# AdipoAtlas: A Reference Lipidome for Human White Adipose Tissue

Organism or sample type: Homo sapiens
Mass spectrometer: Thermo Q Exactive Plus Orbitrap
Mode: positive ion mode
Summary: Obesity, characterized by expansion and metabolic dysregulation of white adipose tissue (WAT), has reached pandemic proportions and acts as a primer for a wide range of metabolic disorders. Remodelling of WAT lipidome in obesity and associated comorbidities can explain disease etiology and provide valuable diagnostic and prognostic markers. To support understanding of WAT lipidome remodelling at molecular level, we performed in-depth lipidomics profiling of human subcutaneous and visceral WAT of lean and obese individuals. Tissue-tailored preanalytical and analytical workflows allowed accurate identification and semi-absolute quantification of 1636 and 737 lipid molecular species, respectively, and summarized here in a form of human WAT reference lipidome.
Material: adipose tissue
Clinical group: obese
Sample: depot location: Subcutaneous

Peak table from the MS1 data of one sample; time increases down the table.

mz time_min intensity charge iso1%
226.952 5.47 2.5e6 - -
149.023 5.51 2.0e6 - -
100.076 5.52 4.3e6 - -
103.132 5.54 1.2e7 - -
226.952 5.54 2.6e6 - -
212.074 5.55 2.0e6 - -
103.956 5.55 3.1e6 - -
100.076 5.57 4.3e6 - -
146.980 5.61 5.5e6 - -
100.076 5.61 4.0e6 - -
158.027 5.62 2.4e7 - -
144.982 5.62 1.2e7 - -
103.956 5.62 2.7e6 - -
118.087 5.62 2.7e6 - -
149.023 5.63 1.9e6 - -
103.132 5.66 1.2e7 - -
214.095 5.68 2.1e6 - -
149.023 5.69 2.0e6 - -
100.076 5.70 4.3e6 - -
118.087 5.73 2.6e6 - -
103.956 5.75 3.0e6 - -
214.084 5.77 2.3e6 - -
100.076 5.78 4.3e6 - -
144.982 5.79 1.2e7 - -
146.980 5.79 5.4e6 - -
149.023 5.80 2.0e6 - -
103.956 5.81 2.6e6 - -
158.027 5.83 2.4e7 - -
214.084 5.85 2.0e6 - -
149.023 5.88 2.2e6 - -
100.076 5.89 4.3e6 - -
141.000 5.90 6.8e6 - -
118.065 5.93 2.0e6 - -
158.027 5.94 2.5e7 - -
141.001 5.94 7.7e6 - -
103.956 5.94 2.5e6 - -
149.023 5.94 2.1e6 - -
214.095 5.95 2.1e6 - -
118.087 5.97 2.6e6 - -
100.076 5.98 4.6e6 1 11
118.087 6.02 2.7e6 - -
103.132 6.03 1.3e7 - -
226.952 6.03 2.9e6 - -
103.956 6.05 2.7e6 - -
118.065 6.06 2.0e6 - -
149.023 6.06 2.1e6 - -
144.982 6.07 1.1e7 - -
100.076 6.08 4.5e6 - -
385.346 6.09 4.7e6 1 28
118.087 6.10 2.7e6 - -
158.027 6.12 2.5e7 - -
214.084 6.12 2.1e6 - -
144.982 6.14 1.1e7 - -
149.023 6.15 2.3e6 - -
103.956 6.17 2.6e6 - -
103.956 6.19 2.5e6 - -
214.085 6.19 2.1e6 - -
198.185 6.22 1.6e7 - -
141.001 6.22 7.6e6 - -
215.089 6.25 2.6e6 - -
214.085 6.25 2.0e6 - -
118.087 6.26 2.7e6 - -
103.956 6.28 2.4e6 - -
158.027 6.30 2.5e7 - -
149.023 6.30 2.2e6 - -
100.076 6.31 4.4e6 - -
703.575 6.32 3.1e6 1 43
214.085 6.34 2.1e6 - -
103.132 6.35 1.2e7 - -
103.956 6.35 2.6e6 - -
141.001 6.37 8.3e6 - -
100.076 6.37 4.7e6 - -
118.087 6.40 2.6e6 - -
103.132 6.41 1.1e7 - -
149.023 6.41 2.3e6 - -
158.027 6.42 2.6e7 - -
158.027 6.45 2.5e7 - -
118.087 6.45 2.6e6 - -
226.952 6.46 2.9e6 - -
103.132 6.49 1.2e7 - -
214.085 6.49 2.2e6 - -
103.956 6.51 2.3e6 - -
1194.819 6.51 3.9e6 1 78
212.074 6.53 2.1e6 - -
1215.748 6.53 2.1e6 1 82
118.087 6.57 2.9e6 - -
103.956 6.58 2.3e6 - -
100.076 6.60 4.5e6 - -
214.085 6.60 2.1e6 - -
158.027 6.61 2.5e7 - -
103.956 6.61 2.6e6 - -
144.982 6.62 9.8e6 - -
118.087 6.62 2.8e6 - -
732.554 6.63 2.4e6 - -
100.076 6.63 4.5e6 - -
158.027 6.64 2.5e7 1 7
149.023 6.64 2.4e6 - -
103.956 6.64 2.3e6 - -
141.001 6.65 8.0e6 - -
103.132 6.66 1.2e7 - -
103.132 6.70 1.2e7 - -
782.570 6.71 3.1e6 - -
158.027 6.72 2.3e7 - -
144.982 6.73 1.0e7 - -
103.132 6.76 1.3e7 - -
149.023 6.76 2.1e6 - -
103.956 6.78 2.7e6 - -
214.085 6.78 2.2e6 - -
758.570 6.79 6.5e6 1 49
146.980 6.79 4.6e6 - -
214.085 6.79 2.0e6 - -
158.027 6.80 2.1e7 1 8
141.001 6.82 8.1e6 - -
118.087 6.83 2.8e6 - -
118.087 6.86 2.7e6 - -
100.076 6.90 4.7e6 - -
144.982 6.91 9.6e6 - -
146.980 6.91 4.7e6 - -
214.085 6.91 2.0e6 - -
141.001 6.93 7.4e6 - -
118.087 6.93 2.4e6 - -
149.023 6.93 2.2e6 - -
103.956 6.95 2.1e6 - -
149.023 6.96 2.2e6 - -
753.613 6.99 3.2e6 - -
118.087 6.99 2.6e6 - -
103.132 7.01 1.1e7 - -
103.956 7.02 2.6e6 - -
214.085 7.02 2.2e6 - -
144.982 7.02 9.6e6 - -
100.076 7.06 4.4e6 - -
103.132 7.07 1.2e7 - -
158.027 7.08 2.4e7 - -
663.454 7.09 2.7e7 1 46
701.410 7.09 7.3e6 1 44
685.436 7.10 8.2e6 1 51
680.480 7.10 5.3e6 1 45
708.511 7.11 2.1e6 1 46
103.956 7.12 2.4e6 - -
149.023 7.12 2.1e6 - -
146.980 7.14 4.3e6 - -
158.027 7.15 2.5e7 - -
141.000 7.15 7.7e6 - -
149.023 7.15 2.3e6 - -
103.956 7.16 2.4e6 - -
141.001 7.21 8.1e6 - -
214.084 7.21 2.4e6 - -
103.132 7.21 1.2e7 - -
158.027 7.22 2.7e7 1 7
118.087 7.23 2.9e6 - -
144.982 7.26 9.9e6 - -
149.023 7.26 2.2e6 - -
100.076 7.27 4.8e6 - -
766.575 7.27 2.4e6 1 46
146.980 7.29 4.7e6 - -
100.076 7.31 4.6e6 - -
118.087 7.31 2.5e6 - -
214.095 7.31 2.4e6 - -
144.982 7.33 9.7e6 - -
214.085 7.33 2.4e6 - -
158.027 7.34 2.5e7 - -
141.001 7.35 7.8e6 - -
226.952 7.35 2.8e6 - -
118.087 7.35 2.6e6 - -
118.087 7.38 2.6e6 - -
144.982 7.39 9.9e6 - -
149.023 7.41 2.3e6 - -
214.085 7.42 2.1e6 - -
158.027 7.43 2.6e7 1 6
215.089 7.43 2.5e6 - -
141.001 7.44 8.3e6 - -
158.027 7.46 2.5e7 - -
214.095 7.49 2.3e6 - -
212.074 7.49 2.1e6 - -
144.982 7.50 9.7e6 - -
103.956 7.52 2.3e6 - -
158.027 7.53 2.4e7 - -
149.023 7.53 2.1e6 - -
141.001 7.53 7.9e6 - -
146.980 7.53 4.9e6 - -
100.076 7.55 4.7e6 - -
103.132 7.57 1.2e7 - -
214.085 7.57 2.5e6 - -
761.589 7.58 3.3e6 1 27
158.027 7.62 2.5e7 - -
141.001 7.62 8.1e6 - -
760.585 7.62 7.3e6 - -
214.095 7.62 2.5e6 1 8
103.956 7.65 2.5e6 - -
141.000 7.67 7.4e6 - -
158.027 7.71 2.5e7 - -
141.001 7.72 7.6e6 - -
103.132 7.74 1.2e7 - -
100.076 7.74 4.3e6 - -
214.084 7.74 2.4e6 - -
118.087 7.75 2.7e6 - -
212.074 7.75 2.2e6 - -
103.132 7.76 1.2e7 - -
144.982 7.76 9.9e6 - -
141.001 7.76 7.9e6 - -
